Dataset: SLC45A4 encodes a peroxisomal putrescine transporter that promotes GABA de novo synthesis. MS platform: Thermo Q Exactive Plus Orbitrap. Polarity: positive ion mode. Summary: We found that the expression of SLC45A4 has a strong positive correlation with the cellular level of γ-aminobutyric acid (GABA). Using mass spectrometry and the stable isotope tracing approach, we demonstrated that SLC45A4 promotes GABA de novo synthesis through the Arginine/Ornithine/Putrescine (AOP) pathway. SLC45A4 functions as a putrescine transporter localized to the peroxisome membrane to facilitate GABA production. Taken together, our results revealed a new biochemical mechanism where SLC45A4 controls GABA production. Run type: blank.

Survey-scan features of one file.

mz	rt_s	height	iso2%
144.138	1114	2.2e4	-
143.154	1115	2.3e4	-
417.376	1115	2.3e4	-
116.126	1115	4.7e4	-
330.263	1115	2.1e4	-
98.097	1115	3.3e4	-
264.180	1116	2.1e4	-
184.181	1116	3.0e4	-
186.221	1116	2.7e4	-
354.284	1116	2.2e4	-
182.165	1117	2.6e4	-
125.107	1119	2.5e4	-
114.111	1119	2.3e4	-
246.169	1119	2.2e4	-
149.013	1120	4.9e4	-
136.112	1120	2.6e4	-
159.149	1120	2.2e4	-
166.122	1121	2.4e4	-
130.958	1121	2.2e4	-
176.164	1122	2.5e4	-
167.154	1123	2.6e4	-
323.189	1124	3.8e4	-
96.081	1124	2.2e4	-
560.191	1126	2.2e4	-
273.253	1127	3.5e4	-
146.925	1127	2.7e4	-
248.185	1127	2.2e4	-
95.086	1128	2.1e4	-
408.285	1129	3.3e4	-
447.346	1130	2.2e4	-
432.387	1131	3.5e4	-
95.061	1131	2.5e4	-
329.243	1134	3.7e4	-
230.175	1136	2.1e4	-
356.279	1137	2.1e4	-
253.179	1138	2.5e4	-
151.011	1138	2.5e4	-
202.143	1138	2.4e4	-
164.107	1138	2.2e4	-
280.211	1138	2.8e4	-
306.299	1139	2.3e4	-
169.122	1140	2.1e4	-
239.204	1141	2.6e4	-
184.133	1143	3.3e4	-
266.232	1143	2.2e4	-
350.326	1144	2.4e4	-
179.118	1145	2.2e4	-
169.122	1145	2.3e4	-
324.237	1146	3.1e4	-
266.159	1146	2.2e4	-
229.198	1146	3.4e4	-
84.064	1146	2.5e4	-
338.253	1146	2.4e4	-
179.994	1146	2.1e4	-
175.133	1149	2.1e4	-
316.125	1150	2.8e4	-
243.083	1151	2.9e4	-
356.279	1151	2.2e4	-
526.882	1151	2.1e4	-
284.330	1151	2.3e4	-
210.929	1152	2.4e4	-
137.025	1152	2.2e4	-
289.237	1152	2.1e4	-
196.118	1154	2.8e4	-
227.211	1154	2.3e4	-
214.983	1155	4.3e4	-
82.945	1155	2.1e4	-
244.263	1155	2.8e4	-
118.068	1156	2.7e4	-
164.896	1156	2.4e4	-
182.190	1156	3.3e4	-
254.174	1156	2.4e4	-
250.164	1157	2.5e4	-
149.117	1158	3.4e4	-
332.330	1158	2.8e4	-
142.086	1158	2.5e4	-
180.102	1160	2.4e4	-
73.065	1161	2.3e4	-
200.164	1162	2.6e4	-
204.102	1162	2.6e4	-
163.933	1162	2.2e4	-
420.318	1162	2.3e4	-
131.107	1162	2.2e4	-
232.911	1163	2.6e4	-
308.206	1164	3.0e4	-
192.102	1164	2.5e4	-
218.110	1164	2.3e4	-
207.017	1165	2.4e4	-
101.116	1166	2.3e4	-
111.055	1166	2.2e4	-
274.273	1167	3.2e4	-
220.169	1168	2.9e4	-
322.294	1168	2.3e4	-
125.096	1168	2.5e4	-
211.169	1169	2.1e4	-
306.300	1170	2.1e4	-
214.180	1170	2.9e4	-
227.183	1170	2.4e4	-
339.344	1172	3.8e4	-
289.292	1172	3.0e4	-
227.164	1172	2.3e4	-
294.206	1172	2.5e4	-
207.124	1173	2.6e4	-
116.144	1173	2.2e4	-
425.859	1173	2.4e4	-
412.389	1174	2.5e4	-
136.112	1174	2.5e4	-
354.284	1174	2.4e4	-
230.175	1174	2.3e4	-
164.107	1175	2.4e4	-
363.171	1175	2.2e4	-
98.060	1177	2.7e4	-
284.294	1178	2.6e4	-
304.284	1178	2.2e4	-
285.188	1178	2.1e4	-
306.299	1179	2.2e4	-
372.318	1179	2.9e4	-
316.320	1180	3.2e4	-
194.153	1180	2.8e4	-
253.180	1180	2.3e4	-
413.265	1180	2.3e4	-
131.107	1180	2.2e4	-
194.997	1180	2.2e4	-
257.099	1180	2.1e4	-
250.164	1180	2.7e4	-
222.149	1180	2.2e4	-
73.065	1181	2.2e4	-
229.068	1182	2.7e4	-
130.123	1184	2.8e4	-
237.169	1184	3.0e4	-
447.346	1184	2.4e4	-
358.918	1184	2.1e4	-
358.200	1186	3.5e4	-
180.102	1186	2.4e4	-
186.221	1186	2.2e4	-
231.159	1186	2.1e4	-
221.138	1186	2.7e4	-
247.153	1187	3.1e4	-
318.190	1187	2.5e4	-
163.907	1187	2.1e4	-
165.102	1188	2.3e4	-
179.106	1189	2.1e4	-
129.018	1190	2.6e4	-
334.873	1190	2.3e4	-
182.190	1191	2.1e4	-
105.043	1191	2.2e4	-
203.933	1192	2.4e4	-
183.101	1193	2.4e4	-
338.217	1193	2.6e4	-
359.913	1193	2.3e4	-
182.138	1194	3.1e4	-
284.330	1197	2.4e4	-
425.858	1197	2.2e4	-
165.925	1198	2.4e4	-
82.945	1198	2.2e4	-
249.185	1199	2.5e4	-
95.061	1200	2.5e4	-
184.096	1200	2.6e4	-
235.169	1201	2.3e4	-
250.164	1201	2.2e4	-
85.042	1201	2.1e4	-
181.170	1203	2.5e4	-
179.118	1204	2.3e4	-
141.091	1205	2.6e4	-
358.918	1205	2.3e4	-
334.873	1205	2.3e4	-
123.117	1205	2.1e4	-
290.852	1205	3.2e4	-
363.171	1205	2.4e4	-
155.118	1206	2.4e4	-
136.112	1207	2.5e4	-
336.184	1209	2.1e4	-
403.232	1210	2.5e4	-
169.122	1210	2.3e4	-
282.191	1210	2.6e4	-
212.935	1213	2.1e4	-
105.043	1215	2.3e4	-
97.065	1217	2.1e4	-
359.887	1217	2.7e4	-
309.858	1217	2.1e4	-
335.869	1220	2.7e4	-
354.284	1220	2.1e4	-
264.180	1221	2.5e4	-
532.160	1221	3.3e4	-
271.889	1222	2.6e4	-
422.289	1223	2.3e4	-
432.280	1223	2.2e4	-
447.346	1225	2.3e4	-
85.042	1225	2.1e4	-
235.169	1225	2.3e4	-
240.144	1227	2.6e4	-
161.107	1227	2.2e4	-
83.050	1227	2.6e4	-
205.918	1230	3.1e4	-
389.214	1230	2.2e4	-
382.890	1230	2.1e4	-
388.253	1230	2.7e4	-
274.947	1231	2.6e4	-
262.112	1231	2.1e4	-
422.289	1232	2.8e4	-
103.131	1233	4.2e4	-
335.926	1233	3.3e4	-
165.925	1233	2.5e4	-
158.117	1233	2.3e4	-
132.065	1235	2.3e4	-
222.148	1235	2.1e4	-
125.107	1236	2.1e4	-
183.101	1237	2.5e4	-
184.003	1239	2.3e4	-
179.106	1240	2.1e4	-
147.091	1241	2.8e4	-
329.909	1241	2.1e4	-
416.348	1241	2.3e4	-
227.183	1241	2.3e4	-
235.169	1242	2.3e4	-
185.117	1243	2.2e4	-
289.237	1243	2.3e4	-
358.918	1243	2.2e4	-
382.890	1243	2.2e4	-
134.117	1244	2.1e4	-
282.191	1245	2.2e4	-
116.143	1246	4.2e4	-
155.118	1246	2.1e4	-
101.079	1247	2.9e4	-
98.060	1247	2.1e4	-
206.139	1248	2.3e4	-
150.063	1249	2.4e4	-
338.900	1250	3.7e4	-
210.148	1250	2.2e4	-
420.318	1250	2.1e4	-
178.134	1250	4.6e4	-
284.294	1250	2.4e4	-
157.133	1252	2.2e4	-
358.918	1252	2.1e4	-
183.101	1255	2.2e4	-
97.992	1255	2.2e4	-
422.289	1255	2.1e4	-
194.153	1255	2.3e4	-
143.081	1257	2.2e4	-
212.935	1258	2.1e4	-
257.099	1259	2.2e4	-
229.905	1260	2.5e4	-
101.108	1260	2.2e4	-
97.065	1260	2.1e4	-
148.993	1261	2.8e4	-
114.128	1261	2.4e4	-
169.122	1262	2.1e4	-
83.086	1264	2.1e4	-
262.113	1265	2.2e4	-
165.102	1266	2.1e4	-
277.921	1267	2.9e4	-
89.116	1268	3.8e4	-
403.877	1269	2.2e4	-
159.157	1270	2.5e4	-
416.348	1272	2.1e4	-
382.890	1272	2.1e4	-
210.148	1272	2.1e4	-
125.107	1273	2.3e4	-
248.170	1273	2.2e4	-
249.185	1274	2.3e4	-
183.101	1274	2.1e4	-
97.992	1280	2.1e4	-
143.081	1283	2.2e4	-
266.922	1284	2.2e4	-
196.118	1286	2.3e4	-
359.913	1286	2.2e4	-
155.118	1288	2.5e4	-
422.289	1288	2.3e4	-
416.866	1290	2.1e4	-
97.992	1291	2.2e4	-
152.128	1292	2.4e4	-
416.348	1295	2.1e4	-
101.079	1298	2.1e4	-
152.100	1302	2.1e4	-
450.340	1309	2.1e4	-
132.065	1313	2.3e4	-
284.330	1314	2.1e4	-
